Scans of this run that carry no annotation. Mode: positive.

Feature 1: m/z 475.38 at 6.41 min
57.0705=3.2% 58.0657=10.4% 59.0734=2.8% 60.0814=4.8% 71.0861=3.3% 81.0703=2.1%
85.0287=2.1% 95.0858=3.4% 109.1013=2.4% 144.1017=11.8% 147.0440=2.2% 236.1489=100.0%
237.1523=19.6% 238.1539=2.1% 456.3681=7.6% 457.3725=4.0% 475.3825=6.2%

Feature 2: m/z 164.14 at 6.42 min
72.9377=15.9% 81.0704=1.8% 90.9481=6.0% 93.0703=1.5% 95.0495=1.4% 95.0859=1.4%
99.9483=1.2% 100.0246=1.3% 107.0856=2.7% 113.9639=54.7% 115.9430=1.5% 119.0856=1.3%
121.1009=1.5% 131.9742=17.2% 135.1042=1.4% 154.9896=1.3% 164.1432=100.0%

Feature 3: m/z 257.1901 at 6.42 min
93.0702=11.8% 95.0859=11.5% 105.0701=9.3% 107.0858=16.3% 109.1014=13.3% 119.0857=16.8%
121.1013=100.0% 131.0856=7.9% 133.1011=8.3% 135.0804=21.7% 143.0852=12.2% 145.1013=11.7%
157.1011=18.5% 159.1167=10.1% 171.1166=9.1% 173.1325=21.9% 197.1324=10.7% 199.1481=46.3%
213.1638=13.0% 215.1795=10.6% 239.1794=14.3% 257.1899=47.7%

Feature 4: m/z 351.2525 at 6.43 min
67.0549=38.2% 79.0546=43.1% 81.0703=63.4% 91.0546=35.7% 93.0702=82.0% 95.0858=62.4%
105.0701=62.2% 107.0858=72.2% 109.1013=29.6% 119.0855=75.9% 121.1013=58.4% 131.0853=33.4%
133.1012=100.0% 135.1168=68.0% 145.1005=45.0% 147.1166=91.1% 149.1323=40.2% 159.1165=43.2%
161.1322=62.2% 185.1324=26.5% 241.1951=27.6% 259.2057=88.7%

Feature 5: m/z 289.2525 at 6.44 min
64.0434=10.3% 64.0471=26.3% 67.0548=15.6% 69.0704=12.2% 81.0705=40.4% 93.0703=16.7%
95.0859=45.3% 105.0700=9.2% 107.0856=34.3% 109.1014=44.5% 119.0856=11.2% 121.1014=34.2%
123.1167=40.7% 133.1011=12.4% 135.1169=27.4% 147.1170=18.5% 149.1324=58.7% 161.1325=12.9%
163.1479=100.0% 175.1482=10.1% 271.2421=11.2% 289.2526=9.2%

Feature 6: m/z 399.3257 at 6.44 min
57.0705=26.3% 67.0548=26.8% 69.0704=28.6% 71.0860=34.5% 81.0703=66.7% 93.0702=37.8%
95.0859=100.0% 97.1014=27.8% 101.0597=37.7% 105.0700=24.4% 107.0858=56.0% 109.1013=78.4%
119.0853=42.0% 121.1014=63.2% 133.1012=46.3% 135.1167=57.4% 147.1167=40.9% 149.1323=41.6%
161.1320=25.5% 177.1273=24.9% 191.1793=36.5% 296.2946=53.0%

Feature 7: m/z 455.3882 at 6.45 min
55.0548=30.9% 69.0705=57.7% 81.0704=77.1% 83.0860=41.6% 93.0702=42.8% 95.0859=96.0%
97.1015=44.4% 105.0702=27.9% 107.0857=90.5% 109.1014=100.0% 119.0856=50.9% 121.1013=90.9%
123.1170=70.8% 133.1013=59.0% 135.1168=65.8% 145.1014=30.3% 147.1167=63.1% 149.1324=44.5%
159.1168=39.6% 161.1322=36.1% 173.1327=26.3% 175.1481=34.5%

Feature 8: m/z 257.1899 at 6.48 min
64.0606=13.5% 93.0701=13.7% 95.0860=10.9% 107.0858=16.6% 109.1014=14.1% 119.0856=17.5%
121.1013=100.0% 131.0856=10.0% 133.1010=11.3% 135.0803=24.4% 143.0853=14.3% 145.1011=17.5%
157.1010=17.6% 159.1165=15.6% 169.1010=10.4% 171.1169=13.0% 173.1323=23.9% 197.1332=10.6%
199.1480=41.6% 213.1631=13.4% 239.1798=14.3% 257.1896=65.1%

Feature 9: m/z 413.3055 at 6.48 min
63.8983=55.1% 69.0704=41.8% 81.0703=67.7% 83.0858=44.2% 93.0701=45.6% 95.0858=100.0%
105.0701=43.4% 107.0857=96.6% 109.1013=99.4% 119.0856=69.9% 121.1012=94.7% 133.1012=83.6%
135.1167=58.1% 145.1009=58.8% 147.1167=88.3% 159.1167=57.9% 161.0959=51.5% 161.1321=58.3%
163.1115=45.3% 173.1326=38.7% 175.1114=48.8% 189.1273=37.6%

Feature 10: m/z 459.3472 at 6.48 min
69.0703=35.7% 81.0702=52.4% 83.0860=37.1% 93.0701=47.1% 95.0858=100.0% 99.0808=51.1%
107.0857=74.3% 109.1014=95.1% 119.0857=52.5% 121.1011=84.4% 123.1170=52.5% 127.0754=61.5%
129.0911=56.9% 133.1010=63.1% 135.1166=61.9% 147.1163=49.4% 149.1324=38.2% 155.1064=66.4%
159.1169=43.0% 161.1326=48.7% 175.1481=36.0% 189.1637=33.2%

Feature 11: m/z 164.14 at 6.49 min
63.9761=2.7% 72.9376=14.2% 81.0704=1.4% 90.9480=5.2% 93.0702=1.5% 95.0858=1.3%
100.0245=1.2% 107.0858=3.3% 113.9638=51.2% 114.9651=1.3% 121.1012=1.4% 131.9741=14.4%
140.9723=1.2% 164.1432=100.0%

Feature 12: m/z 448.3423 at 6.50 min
67.0547=33.5% 69.0703=46.0% 81.0703=57.4% 93.0701=54.6% 95.0858=100.0% 99.0443=49.4%
107.0857=72.9% 109.1014=80.8% 119.0861=46.8% 121.1011=92.0% 123.1166=46.3% 133.1013=53.9%
135.1168=79.2% 147.1167=58.9% 159.1174=44.2% 161.1321=41.3% 167.1067=39.6% 173.1321=37.1%
177.1269=62.5% 181.1219=33.9% 195.1379=79.0% 207.1372=36.4%

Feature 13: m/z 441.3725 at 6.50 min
67.0549=23.9% 69.0705=27.3% 81.0704=57.9% 83.0861=23.1% 93.0702=32.4% 95.0859=82.6%
102.0915=22.9% 107.0857=66.6% 109.1013=100.0% 119.0858=34.5% 121.0650=22.4% 121.1013=65.6%
123.1169=44.4% 125.0961=31.1% 133.1011=35.3% 135.1168=47.3% 147.1167=33.5% 149.1323=31.3%
161.1325=36.9% 163.1484=24.5% 175.1480=23.1% 189.1636=23.2%

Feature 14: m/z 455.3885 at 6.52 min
55.0549=33.5% 57.0705=24.0% 69.0705=50.3% 81.0703=57.3% 83.0859=48.9% 93.0702=38.1%
95.0858=100.0% 97.1015=57.3% 105.0702=19.9% 107.0858=82.0% 109.1014=87.5% 119.0856=40.5%
121.1012=80.5% 123.1168=57.6% 133.1011=42.9% 135.1167=52.2% 147.1166=38.8% 149.1323=41.5%
159.1165=22.1% 161.1323=35.2% 163.1480=24.3% 175.1480=25.2%

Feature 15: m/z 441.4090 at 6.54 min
55.0549=36.1% 69.0705=37.6% 81.0704=69.5% 83.0860=33.0% 93.0702=38.4% 95.0859=100.0%
97.1016=52.5% 107.0858=73.5% 109.1014=83.3% 119.0856=30.7% 121.1013=69.9% 123.1169=64.3%
133.1013=30.8% 135.1168=66.2% 137.1324=25.8% 147.1167=34.9% 149.1324=60.4% 161.1325=35.3%
163.1481=42.7% 175.1483=20.7% 189.1638=23.9% 191.1792=24.9%

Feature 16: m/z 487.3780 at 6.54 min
57.0706=18.5% 69.0704=39.0% 81.0704=50.9% 83.0860=32.2% 93.0703=34.8% 95.0859=97.5%
97.1015=31.7% 107.0858=81.9% 109.1014=76.8% 119.0858=32.1% 121.1013=100.0% 123.1170=59.4%
133.1012=87.8% 135.1168=77.3% 137.1325=21.2% 147.1166=31.5% 149.1324=55.6% 161.1323=81.7%
163.1482=32.0% 175.1479=20.4% 179.1063=17.9% 181.1220=16.2%

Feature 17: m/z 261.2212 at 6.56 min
67.0548=49.3% 69.0704=20.9% 79.0547=53.7% 81.0704=74.1% 93.0703=100.0% 95.0859=65.4%
105.0701=23.3% 107.0858=83.0% 109.1014=33.2% 119.0856=25.3% 121.1013=93.2% 131.0855=22.5%
133.1012=27.1% 135.1168=77.3% 145.1011=28.8% 147.1167=25.4% 149.1324=64.2% 159.1168=20.9%
161.1324=26.5% 163.1480=44.5% 243.2106=53.2% 261.2212=64.2%

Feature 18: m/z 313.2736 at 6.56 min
55.0549=10.1% 57.0342=31.8% 57.0706=100.0% 58.0738=2.7% 67.0549=15.6% 69.0705=17.6%
71.0861=74.3% 81.0704=24.6% 83.0860=18.2% 85.1016=41.1% 89.0601=6.3% 93.0701=3.3%
95.0859=38.3% 97.1015=10.5% 103.0757=5.2% 107.0857=3.5% 109.1014=18.6% 123.1170=7.7%
135.1166=2.7% 218.8685=5.3% 308.9008=3.8% 313.2754=12.6%

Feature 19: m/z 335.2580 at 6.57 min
55.0549=17.4% 57.0342=33.7% 67.0548=84.4% 69.0705=24.4% 79.0547=28.5% 81.0703=98.8%
83.0860=17.9% 91.0545=18.2% 93.0702=50.5% 95.0858=100.0% 105.0701=18.8% 107.0858=34.9%
109.1013=52.5% 119.0857=18.2% 121.1012=40.6% 133.1011=17.3% 135.1167=44.5% 149.1322=27.8%
161.1325=16.9% 189.0054=18.6% 261.2207=18.9% 335.2588=19.8%

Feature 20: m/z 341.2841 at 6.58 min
81.0704=35.9% 85.0653=24.4% 93.0703=28.2% 95.0859=100.0% 107.0858=62.1% 109.1014=56.3%
119.0858=34.0% 121.1013=74.0% 123.1169=26.5% 133.1013=41.0% 135.1168=39.9% 145.1013=18.6%
147.1168=32.3% 149.1321=20.0% 161.1324=33.1% 163.1479=24.6% 173.1326=20.4% 175.1482=23.7%
187.1480=24.4% 189.1636=53.7% 203.1795=30.6% 323.2732=20.2%

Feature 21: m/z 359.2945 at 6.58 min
81.0704=22.4% 83.0861=17.3% 85.0652=24.2% 95.0859=70.6% 107.0858=40.4% 109.1014=100.0%
119.0856=21.2% 121.1013=48.8% 123.1170=18.8% 127.1118=44.1% 133.1012=38.1% 135.1168=30.2%
147.1166=28.1% 149.1325=19.3% 159.1169=16.1% 161.1323=23.5% 173.1324=21.0% 189.1636=28.4%
203.1795=22.0% 213.1632=15.9% 229.1947=31.2% 231.1744=15.5%

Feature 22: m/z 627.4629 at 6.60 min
63.9745=33.0% 67.0548=82.8% 69.0705=44.1% 79.0547=46.3% 81.0704=100.0% 83.0860=26.9%
89.0601=42.6% 91.0546=33.2% 93.0702=81.0% 95.0859=83.9% 105.0701=36.5% 107.0857=59.8%
109.0651=23.3% 109.1015=45.9% 119.0856=40.0% 121.1013=51.6% 131.0855=27.1% 133.1009=37.2%
135.1171=24.6% 145.1013=32.0% 147.1166=27.1% 159.1167=25.0%

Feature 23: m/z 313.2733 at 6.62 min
55.0550=10.2% 57.0342=33.3% 57.0706=100.0% 67.0548=13.6% 69.0704=19.2% 71.0861=70.0%
81.0703=29.8% 83.0859=20.7% 85.1016=47.8% 89.0601=6.0% 93.0701=4.3% 95.0859=42.5%
97.1015=8.9% 103.0753=4.5% 107.0857=9.6% 109.1014=23.1% 119.0855=5.2% 121.1012=5.3%
123.1170=8.9% 218.8681=10.5% 308.8993=5.5% 313.2770=8.5%

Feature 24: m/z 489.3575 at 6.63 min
55.0549=12.4% 67.0548=56.5% 69.0704=20.2% 79.0546=17.0% 81.0703=41.9% 83.0859=17.5%
93.0702=36.1% 95.0858=49.9% 105.0702=14.4% 107.0858=35.4% 109.1014=100.0% 119.0855=28.5%
121.1012=42.6% 123.1166=17.5% 133.1008=26.6% 135.1167=37.1% 145.1012=15.9% 147.1168=22.4%
149.1324=16.3% 159.1167=20.6% 161.1324=26.7% 173.1321=13.9%

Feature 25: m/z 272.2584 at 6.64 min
55.0549=35.6% 57.0706=48.5% 63.9650=28.4% 67.0549=14.6% 69.0705=100.0% 71.0861=29.5%
81.0704=34.1% 83.0860=72.7% 93.0703=18.0% 95.0859=29.9% 97.1015=55.7% 100.0760=13.5%
107.0857=18.2% 109.1015=23.3% 111.1172=15.3% 121.1011=19.5% 123.1171=13.8% 131.0854=21.9%
135.1170=24.9% 145.1012=23.9% 149.0596=18.5% 149.1322=14.9%

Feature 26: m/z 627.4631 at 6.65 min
55.0549=25.5% 63.9068=21.7% 67.0548=78.3% 69.0705=40.3% 79.0547=48.6% 81.0704=100.0%
83.0860=22.4% 91.0546=31.6% 93.0703=65.8% 95.0859=67.6% 97.0652=21.6% 105.0702=35.9%
107.0858=51.2% 109.1015=39.5% 119.0857=44.0% 121.1013=45.8% 131.0856=23.9% 133.1011=45.4%
135.1169=33.4% 145.1011=26.2% 147.1168=32.0% 275.2003=20.7%

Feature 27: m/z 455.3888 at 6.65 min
55.0549=38.5% 57.0706=25.0% 69.0705=55.4% 81.0704=59.6% 83.0860=40.3% 93.0703=39.3%
95.0859=100.0% 97.1016=54.8% 105.0701=22.6% 107.0858=81.1% 109.1014=87.7% 119.0857=39.2%
121.1013=84.2% 123.1170=59.6% 133.1012=46.9% 135.1168=61.1% 147.1167=38.2% 149.1325=44.1%
159.1168=28.5% 161.1323=34.3% 163.1481=29.1% 175.1481=26.8%

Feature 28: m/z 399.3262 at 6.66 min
69.0704=26.3% 81.0703=54.1% 85.0652=51.3% 93.0702=40.7% 95.0859=88.2% 105.0702=34.3%
107.0857=63.3% 109.1014=55.0% 119.0856=59.8% 121.1013=64.9% 123.1168=27.6% 133.1010=51.6%
135.0804=23.4% 135.1167=44.1% 145.1012=22.7% 147.1167=50.7% 149.1323=41.3% 159.1169=24.5%
161.1324=71.7% 163.1478=30.1% 175.1480=52.5% 311.2943=100.0%

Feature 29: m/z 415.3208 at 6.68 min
81.0703=49.6% 93.0702=34.1% 95.0858=93.8% 107.0858=57.4% 109.1014=65.9% 119.0856=38.8%
121.1013=65.7% 133.1011=54.9% 135.0804=31.2% 135.1168=80.0% 145.1011=37.2% 147.1167=59.4%
149.1324=65.2% 159.1167=60.5% 161.1323=39.2% 163.1117=39.7% 163.1478=36.8% 173.1324=73.5%
177.1271=59.3% 189.1636=35.0% 191.1428=100.0% 205.1585=40.5%

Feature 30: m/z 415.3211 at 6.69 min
81.0704=46.1% 93.0702=32.2% 95.0859=100.0% 107.0858=56.8% 109.1014=59.1% 119.0857=45.7%
121.1013=70.8% 133.1012=47.5% 135.0805=31.5% 135.1169=75.7% 145.1012=33.6% 147.1168=56.3%
149.1324=63.1% 159.1168=51.7% 161.1324=37.5% 163.1117=33.7% 163.1479=33.8% 173.1325=61.7%
177.1273=57.9% 189.1638=29.9% 191.1429=89.7% 205.1587=38.8%

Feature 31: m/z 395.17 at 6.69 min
57.0705=3.0% 63.9399=6.5% 69.0703=4.0% 81.0703=4.0% 95.0856=4.3% 96.0811=2.4%
98.0966=100.0% 99.0999=3.7% 109.1012=2.4% 119.0857=2.3% 121.1011=2.4% 133.1010=2.4%
147.1168=2.3% 159.1168=2.1% 182.1536=14.2% 294.0896=2.2% 311.1167=49.5% 312.1191=5.5%
395.1753=2.8%

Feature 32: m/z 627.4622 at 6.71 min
55.0549=22.0% 67.0548=78.1% 69.0705=41.5% 79.0547=52.1% 81.0703=100.0% 83.0860=24.8%
91.0546=37.3% 93.0702=69.0% 95.0859=83.4% 97.0651=22.3% 105.0701=40.8% 107.0857=58.7%
109.1013=41.2% 119.0857=50.0% 121.1014=52.2% 131.0855=30.2% 133.1012=41.6% 135.1169=23.4%
145.1012=33.8% 147.1169=34.4% 159.1168=23.0% 275.2009=26.5%

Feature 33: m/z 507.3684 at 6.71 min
55.0549=39.1% 67.0548=67.2% 69.0340=11.3% 69.0704=29.8% 79.0547=20.3% 81.0704=84.6%
83.0860=51.1% 91.0547=10.3% 93.0703=25.8% 95.0859=70.1% 97.1015=100.0% 105.0703=9.1%
107.0858=40.8% 109.1014=43.0% 119.0856=10.1% 121.1013=16.1% 123.1170=13.2% 125.0962=89.2%
133.1013=12.8% 147.1165=8.5% 189.1121=18.4% 227.1274=9.5%

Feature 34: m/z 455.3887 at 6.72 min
55.0549=27.6% 69.0705=45.2% 81.0704=54.2% 83.0860=30.7% 93.0703=35.0% 95.0859=100.0%
97.1015=39.1% 105.0702=21.7% 107.0858=82.7% 109.1014=89.8% 119.0857=36.5% 121.1013=84.2%
123.1170=56.0% 133.1012=42.7% 135.1169=61.2% 145.1010=21.5% 147.1168=41.1% 149.1327=39.5%
159.1169=32.6% 161.1323=40.4% 163.1481=27.7% 175.1480=28.7%

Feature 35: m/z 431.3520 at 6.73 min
55.0549=26.6% 67.0549=25.6% 69.0704=45.5% 81.0703=69.8% 83.0859=29.3% 85.0652=99.3%
93.0702=47.1% 95.0857=100.0% 97.1014=49.4% 105.0700=30.4% 107.0857=86.7% 109.1013=62.5%
119.0857=41.4% 121.1012=75.5% 123.1168=40.9% 133.1013=42.9% 135.1166=52.9% 147.1165=37.5%
149.1321=50.0% 161.1322=34.4% 311.2940=85.0% 312.2977=32.4%

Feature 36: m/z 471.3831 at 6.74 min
55.0549=24.4% 69.0705=36.5% 81.0703=56.2% 83.0860=31.3% 93.0702=41.8% 95.0858=100.0%
97.1014=32.4% 105.0700=26.0% 107.0857=77.9% 109.1014=98.1% 119.0856=45.7% 121.1013=73.3%
123.1169=67.4% 133.1010=47.7% 135.1168=60.9% 145.1012=24.4% 147.1167=43.7% 149.1321=36.4%
159.1165=33.6% 161.1324=28.8% 163.1482=25.8% 173.1323=26.1%

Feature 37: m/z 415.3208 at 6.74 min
81.0704=44.0% 95.0859=100.0% 107.0858=55.7% 109.1014=61.6% 119.0857=45.6% 121.1013=66.9%
133.1011=48.5% 135.1168=82.3% 145.1012=39.4% 147.1167=52.1% 149.1324=61.8% 159.1169=54.1%
161.1323=41.6% 163.1116=37.5% 163.1480=34.5% 173.1324=69.8% 177.1273=62.4% 187.1482=31.6%
189.1637=36.3% 191.1429=92.8% 195.1378=34.9% 205.1588=39.3%

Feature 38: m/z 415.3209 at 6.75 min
81.0704=49.0% 93.0702=32.2% 95.0859=100.0% 107.0858=60.9% 109.1014=65.7% 119.0857=43.6%
121.1013=74.1% 133.1012=52.5% 135.0805=33.7% 135.1168=81.7% 145.1011=33.4% 147.1167=49.7%
149.1324=63.8% 159.1167=64.6% 161.1325=39.3% 163.1117=37.8% 163.1481=36.0% 173.1324=70.9%
177.1273=63.1% 191.1430=98.9% 195.1378=33.5% 205.1586=42.3%

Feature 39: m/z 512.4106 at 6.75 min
63.8971=6.7% 81.0704=10.0% 89.0602=8.7% 93.0703=4.9% 95.0860=12.7% 107.0859=10.0%
109.1015=14.0% 114.0916=100.0% 119.0858=5.7% 121.1013=18.3% 123.1169=8.5% 126.0915=4.8%
133.0860=4.4% 133.1009=5.6% 135.1171=9.4% 147.1169=6.5% 149.1323=7.2% 161.1324=4.8%
175.1485=4.9% 452.3886=5.0% 494.3999=21.3% 512.4106=24.1%

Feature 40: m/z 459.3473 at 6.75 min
69.0704=18.1% 81.0704=23.5% 83.0496=15.9% 83.0860=21.3% 93.0703=18.0% 95.0859=32.6%
99.0444=14.3% 99.0808=60.8% 107.0858=25.7% 109.1014=30.3% 111.0808=14.0% 119.0856=24.5%
121.1013=27.3% 127.0754=100.0% 129.0910=44.5% 133.1012=28.9% 135.1168=16.6% 137.0961=19.6%
145.1013=17.0% 147.1168=16.8% 155.1065=69.1% 159.1168=13.5%

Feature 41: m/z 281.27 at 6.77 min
55.0549=33.7% 57.0706=34.4% 67.0549=50.2% 69.0705=76.4% 71.0862=19.5% 81.0704=88.2%
83.0860=73.8% 93.0703=21.1% 95.0859=100.0% 97.1015=50.9% 100.0760=20.7% 107.0858=23.1%
109.1014=68.9% 114.0916=20.7% 119.0857=17.8% 121.1014=24.0% 123.1169=34.3% 133.1012=29.8%
135.1168=18.2% 147.1168=23.1% 245.2262=24.6% 263.2367=22.2%

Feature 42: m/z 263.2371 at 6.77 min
57.0706=14.0% 67.0548=62.7% 69.0704=18.5% 79.0548=12.5% 81.0703=95.5% 83.0859=16.6%
93.0702=21.4% 95.0859=100.0% 99.0807=10.5% 107.0857=17.6% 109.1014=64.6% 119.0856=13.0%
121.1013=21.6% 123.1169=29.8% 133.1012=20.7% 135.1167=13.0% 137.1324=14.2% 147.1166=16.8%
149.1324=10.8% 161.1324=13.8% 245.2259=24.5% 263.2364=29.1%

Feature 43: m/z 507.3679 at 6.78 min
55.0548=37.2% 57.0705=8.5% 67.0547=68.9% 69.0703=24.5% 79.0546=21.4% 81.0702=77.8%
83.0859=48.8% 91.0544=8.3% 93.0701=27.4% 95.0857=68.1% 97.1014=100.0% 105.0700=10.8%
107.0857=40.3% 109.1012=40.8% 119.0855=9.0% 121.1010=16.0% 123.1168=16.6% 125.0960=94.8%
133.1010=11.8% 135.1166=8.5% 189.1118=23.0% 227.1276=11.3%

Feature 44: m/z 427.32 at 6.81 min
63.9280=21.2% 69.0704=25.9% 81.0703=41.8% 83.0858=29.6% 95.0858=71.2% 97.1015=22.6%
99.0807=100.0% 107.0857=49.0% 109.1013=57.3% 119.0855=33.8% 121.1012=53.2% 123.1169=31.8%
127.0753=49.6% 133.1010=47.5% 135.1167=41.8% 145.1010=27.5% 147.1167=34.8% 149.1322=29.1%
159.1165=39.0% 161.1320=28.9% 173.1323=29.9% 187.1480=22.9%

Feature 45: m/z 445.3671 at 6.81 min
81.0702=15.4% 83.0495=15.2% 83.0859=16.8% 93.0703=14.8% 95.0858=39.1% 99.0807=17.5%
107.0857=21.0% 109.1013=32.0% 119.0856=19.2% 121.1012=26.1% 127.0753=41.4% 129.0909=53.8%
133.1010=34.1% 135.1167=23.4% 137.0959=20.2% 147.1167=17.9% 155.1064=100.0% 161.1321=17.3%
189.1634=28.6% 191.1792=23.7% 197.1531=14.8% 201.1637=14.5%

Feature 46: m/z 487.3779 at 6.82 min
55.0548=17.7% 69.0703=34.4% 81.0702=63.1% 83.0858=30.2% 93.0701=28.2% 95.0857=100.0%
97.1013=29.5% 107.0856=74.7% 109.1012=77.1% 119.0855=24.6% 121.1011=92.9% 123.1167=67.6%
133.1009=77.8% 135.1166=70.8% 137.1323=20.1% 147.1166=32.6% 149.1322=56.5% 161.1321=68.6%
163.1478=36.7% 175.1479=19.7% 179.1062=18.3% 221.1535=16.3%

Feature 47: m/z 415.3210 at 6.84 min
63.9602=37.8% 81.0704=67.1% 93.0704=45.7% 95.0860=100.0% 107.0859=74.8% 109.1015=92.3%
119.0858=61.9% 121.1014=93.0% 123.1171=51.5% 133.1012=64.7% 135.1169=84.2% 145.1012=47.4%
147.1169=77.9% 149.1323=49.6% 159.1169=86.7% 161.1324=46.9% 173.1326=62.2% 177.1277=66.1%
187.1482=37.3% 189.1638=38.5% 191.1429=39.9% 201.1640=44.5%

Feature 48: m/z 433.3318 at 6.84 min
55.0549=20.9% 69.0706=34.1% 81.0704=55.2% 83.0860=30.4% 93.0702=36.3% 95.0859=100.0%
107.0859=64.1% 109.1015=76.8% 119.0859=29.5% 121.1014=80.1% 123.1170=47.1% 133.1013=46.3%
135.1169=91.4% 145.1010=23.8% 147.1169=45.9% 149.1325=36.0% 159.1169=42.9% 161.1325=28.0%
163.1116=38.2% 177.1275=66.7% 181.1223=25.8% 195.1379=50.9%

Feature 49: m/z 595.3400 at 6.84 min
63.9091=9.8% 81.0704=2.3% 95.0861=3.0% 114.0916=2.5% 116.9724=2.5% 255.0528=2.6%
480.2177=19.7% 481.2213=3.8% 494.2322=5.1% 495.2409=29.8% 496.2481=20.9% 497.2541=3.6%
511.2718=65.7% 512.2759=12.2% 513.2532=5.5% 515.2664=2.3% 529.2831=100.0% 530.2862=21.5%
531.2985=43.0% 532.3019=9.2% 571.3282=3.9% 572.3291=2.4%

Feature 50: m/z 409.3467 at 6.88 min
81.0703=37.4% 93.0703=24.6% 95.0859=88.5% 105.0702=19.8% 107.0858=64.7% 109.1014=47.1%
119.0857=25.0% 121.1012=57.6% 123.1168=19.2% 133.1011=40.7% 135.1167=29.3% 145.1012=19.1%
147.1166=32.0% 149.1323=68.0% 161.1324=24.8% 163.1479=43.8% 175.1480=48.9% 177.1636=87.0%
187.1479=32.1% 189.1636=32.6% 203.1792=100.0% 205.1585=70.2%

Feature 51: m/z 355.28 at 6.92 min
55.0550=17.4% 67.0549=51.6% 69.0706=37.6% 81.0704=74.3% 83.0861=36.3% 93.0704=32.0%
95.0860=80.9% 97.1015=26.3% 107.0859=31.1% 109.1016=52.6% 119.0858=16.8% 121.1015=30.2%
123.1170=34.6% 133.1013=25.9% 135.1170=24.1% 147.1169=20.9% 149.1325=19.5% 161.1327=21.3%
163.1483=15.9% 245.2259=16.2% 308.9003=22.9% 355.2823=100.0%

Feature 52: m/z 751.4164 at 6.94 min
122.0582=8.3% 167.0557=15.2% 181.0715=12.6% 223.0694=10.3% 239.0639=20.4% 253.0794=8.8%
399.1906=24.8% 441.2371=32.4% 457.2341=100.0% 458.2022=12.0% 458.2338=8.4% 485.2273=14.3%
500.2506=27.5% 633.3189=9.7% 634.3227=11.6% 661.3481=11.2% 675.3632=31.6% 676.3688=25.4%
677.3615=9.1% 703.3944=49.9% 704.3946=14.9% 718.4163=16.8%

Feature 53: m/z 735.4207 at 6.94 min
181.0716=3.6% 184.0741=3.3% 195.0871=2.0% 237.0857=3.3% 253.0797=4.1% 370.2007=2.8%
400.2065=2.2% 441.2371=15.0% 457.2319=100.0% 458.2359=11.8% 471.2123=3.0% 472.2163=2.4%
499.2418=2.9% 513.2596=3.7% 514.2682=4.7% 678.3492=3.4% 679.3586=12.3% 735.4198=47.1%

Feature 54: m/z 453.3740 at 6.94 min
69.0705=28.0% 81.0704=47.1% 93.0704=28.2% 95.0860=100.0% 107.0859=66.7% 109.1015=78.7%
119.0857=40.5% 121.1014=73.3% 123.1170=44.8% 133.1014=43.1% 135.1169=41.4% 145.1013=27.1%
147.1169=39.8% 149.1325=27.7% 159.1169=40.3% 161.1324=30.6% 163.1482=26.4% 173.1328=33.5%
175.1482=23.2% 187.1482=25.8% 189.1636=36.9% 215.1794=23.0%

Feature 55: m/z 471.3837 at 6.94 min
69.0705=52.4% 81.0704=63.4% 83.0860=26.5% 93.0702=36.5% 95.0859=99.6% 97.1016=29.3%
105.0701=25.4% 107.0859=69.6% 109.1015=96.1% 119.0859=37.3% 121.1014=100.0% 123.1170=60.8%
133.1013=42.3% 135.1169=56.0% 137.1325=22.7% 145.1014=23.5% 147.1169=43.5% 149.1326=38.2%
159.1168=30.5% 161.1327=28.1% 163.1484=27.7% 175.1482=22.8%

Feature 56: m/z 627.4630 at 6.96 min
55.0550=26.0% 57.0342=24.2% 67.0549=75.2% 69.0706=39.6% 79.0548=53.1% 81.0704=100.0%
83.0861=27.0% 91.0548=40.9% 93.0704=72.0% 95.0860=81.9% 97.1016=22.2% 105.0702=34.3%
107.0860=63.1% 109.1015=52.8% 117.0700=23.8% 119.0857=45.6% 121.1013=41.4% 131.0858=41.5%
133.1014=32.5% 135.1169=28.3% 145.1014=38.0% 147.1169=31.3%

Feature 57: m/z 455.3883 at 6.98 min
55.0549=43.2% 57.0705=26.2% 69.0704=58.4% 81.0703=62.5% 83.0860=48.2% 93.0702=38.0%
95.0858=100.0% 97.1015=62.6% 107.0857=84.7% 109.1013=88.1% 119.0856=38.1% 121.1012=86.3%
123.1169=63.2% 133.1010=47.8% 135.1167=64.3% 137.1324=22.5% 147.1167=43.1% 149.1323=53.5%
159.1167=24.8% 161.1324=33.3% 163.1481=27.8% 175.1480=26.2%

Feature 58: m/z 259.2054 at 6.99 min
69.0705=32.5% 71.0498=19.7% 81.0704=17.3% 85.0652=23.9% 95.0859=21.9% 107.0859=16.7%
109.1015=19.7% 119.0858=36.1% 121.1014=17.1% 123.1170=46.2% 133.1013=25.8% 135.0805=16.0%
145.1012=30.7% 147.1169=15.2% 159.1169=37.7% 161.1322=25.0% 171.1168=19.5% 175.1481=100.0%
185.1322=20.5% 201.1639=34.1% 241.1950=18.3% 259.2056=54.5%

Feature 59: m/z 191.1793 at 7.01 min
55.0549=5.6% 57.0706=3.5% 67.0548=2.8% 69.0705=22.4% 79.0546=3.7% 81.0703=10.4%
83.0860=11.4% 93.0702=17.8% 95.0859=64.0% 97.1015=9.0% 107.0858=38.3% 109.1014=34.9%
111.1170=3.1% 121.1013=70.6% 122.1045=5.2% 123.1169=6.9% 131.0853=3.1% 133.1013=3.9%
135.1168=59.5% 136.1200=5.3% 149.1324=15.9% 191.1793=100.0%

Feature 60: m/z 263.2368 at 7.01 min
55.0549=11.8% 57.0705=15.6% 67.0548=70.9% 69.0704=21.2% 79.0546=13.4% 81.0703=99.3%
83.0859=20.0% 93.0702=20.8% 95.0858=100.0% 97.1014=10.3% 107.0857=19.2% 109.1013=56.1%
119.0856=12.9% 121.1012=23.0% 123.1168=26.9% 133.1010=19.1% 135.1166=12.4% 147.1166=14.7%
149.1322=11.6% 161.1322=13.7% 245.2260=16.7% 263.2364=17.0%

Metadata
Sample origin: Euphorbiaceae
Instrument: Q-Exactive Plus
Preparation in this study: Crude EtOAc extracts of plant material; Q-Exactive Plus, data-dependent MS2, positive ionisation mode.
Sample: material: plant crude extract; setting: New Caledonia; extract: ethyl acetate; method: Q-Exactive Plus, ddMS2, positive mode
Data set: New Caledonian Euphorbiaceae part1
